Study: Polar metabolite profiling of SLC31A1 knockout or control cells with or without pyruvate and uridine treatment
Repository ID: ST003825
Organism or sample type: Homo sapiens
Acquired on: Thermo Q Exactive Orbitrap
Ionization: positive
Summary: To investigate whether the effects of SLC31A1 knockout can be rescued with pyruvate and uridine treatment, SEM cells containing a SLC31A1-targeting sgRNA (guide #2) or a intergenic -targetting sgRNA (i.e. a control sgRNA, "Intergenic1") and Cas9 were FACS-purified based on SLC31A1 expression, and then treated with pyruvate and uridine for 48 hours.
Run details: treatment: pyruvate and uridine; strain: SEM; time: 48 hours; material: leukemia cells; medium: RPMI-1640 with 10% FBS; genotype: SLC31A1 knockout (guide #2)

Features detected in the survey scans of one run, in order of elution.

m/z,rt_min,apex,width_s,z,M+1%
138.079,2.45,1.2e5,61,-,-
341.140,2.45,1.2e5,15,-,-
198.053,2.45,8.5e4,19,-,-
210.013,2.45,8.5e4,18,-,-
270.109,2.45,7.8e4,16,-,-
300.070,2.45,7.7e4,15,-,-
413.125,2.45,7.6e4,12,-,-
184.133,2.45,6.6e4,12,-,-
120.068,2.47,3.7e5,16,-,-
355.112,2.47,3.1e5,37,-,-
294.054,2.47,2.1e5,28,-,-
213.123,2.47,1.8e5,36,-,-
222.053,2.47,1.5e5,19,-,-
449.111,2.47,1.2e5,36,-,-
568.990,2.47,1.1e5,28,-,-
179.081,2.47,1.0e5,48,-,-
186.113,2.47,8.5e4,24,-,-
249.087,2.47,8.4e4,42,-,-
237.098,2.47,8.4e4,18,-,-
433.330,2.47,6.1e4,22,-,-
221.092,2.47,6.0e4,12,-,-
239.079,2.50,1.0e5,28,-,-
377.094,2.50,9.0e4,19,-,-
221.056,2.50,8.4e4,16,-,-
283.029,2.52,2.2e5,33,-,-
208.108,2.52,2.2e5,59,-,-
373.061,2.52,1.2e5,43,-,-
147.055,2.52,7.8e4,13,-,-
89.060,2.55,1.3e5,27,-,-
250.118,2.57,3.6e5,58,-,-
167.087,2.57,2.5e5,16,-,-
133.086,2.57,1.2e5,43,-,-
276.097,2.57,5.9e4,9,-,-
173.128,2.57,5.8e4,7,-,-
156.102,2.57,5.1e4,13,-,-
388.056,2.60,2.8e5,28,-,-
421.134,2.60,1.7e5,43,-,-
172.097,2.60,9.9e4,43,-,-
232.118,2.60,5.9e4,10,-,-
130.086,2.62,2.6e5,42,-,-
376.058,2.62,2.1e5,33,-,-
299.086,2.62,1.8e5,12,-,-
283.092,2.62,1.5e5,42,-,-
125.066,2.62,1.1e5,40,-,-
217.107,2.62,9.5e4,25,-,-
153.091,2.62,7.2e4,15,-,-
761.985,2.62,7.1e4,27,-,-
301.066,2.62,6.7e4,13,-,-
194.085,2.62,6.0e4,13,-,-
170.100,2.65,2.1e5,37,-,-
188.055,2.65,1.4e5,39,-,-
185.128,2.65,1.1e5,40,-,-
155.118,2.65,1.0e5,28,-,-
111.092,2.65,8.0e4,16,-,-
506.085,2.65,7.1e4,16,-,-
332.330,2.67,1.6e5,46,-,-
446.991,2.67,1.2e5,10,-,-
341.042,2.67,1.1e5,49,-,-
234.077,2.67,9.3e4,25,-,-
555.108,2.67,8.4e4,21,-,-
184.097,2.67,8.3e4,34,-,-
183.113,2.67,8.1e4,34,-,-
329.004,2.67,7.5e4,15,-,-
128.143,2.67,7.1e4,31,-,-
462.966,2.67,6.3e4,7,-,-
111.055,2.70,3.6e5,46,-,-
266.113,2.70,2.2e5,67,-,-
152.082,2.70,1.4e5,21,-,-
237.087,2.70,1.0e5,45,-,-
86.060,2.70,6.8e4,21,-,-
136.112,2.70,5.8e4,12,-,-
166.089,2.72,2.9e5,31,-,-
298.096,2.72,2.4e5,27,-,-
166.050,2.72,1.6e5,13,-,-
166.087,2.72,1.5e5,21,-,-
150.063,2.72,9.5e4,18,-,-
227.066,2.72,9.0e4,42,-,-
157.170,2.72,8.2e4,59,-,-
371.107,2.72,7.7e4,22,-,-
317.097,2.72,7.5e4,18,-,-
293.124,2.72,6.1e4,21,-,-
450.095,2.72,5.7e4,9,-,-
128.051,2.75,4.0e5,15,-,-
554.104,2.75,2.9e5,31,-,-
208.154,2.75,2.0e5,28,-,-
355.062,2.75,1.9e5,15,-,-
148.087,2.75,1.6e5,40,-,-
202.180,2.75,1.3e5,46,-,-
228.087,2.75,1.1e5,42,-,-
363.025,2.75,8.1e4,18,-,-
552.140,2.75,7.5e4,7,-,-
385.087,2.75,7.3e4,16,-,-
96.044,2.75,7.0e4,18,-,-
84.064,2.75,6.3e4,25,-,-
295.091,2.77,1.7e5,51,-,-
127.055,2.77,1.2e5,7,-,-
238.118,2.77,1.2e5,53,-,-
260.185,2.77,1.1e5,18,-,-
138.074,2.77,8.2e4,12,-,-
199.071,2.77,7.9e4,62,-,-
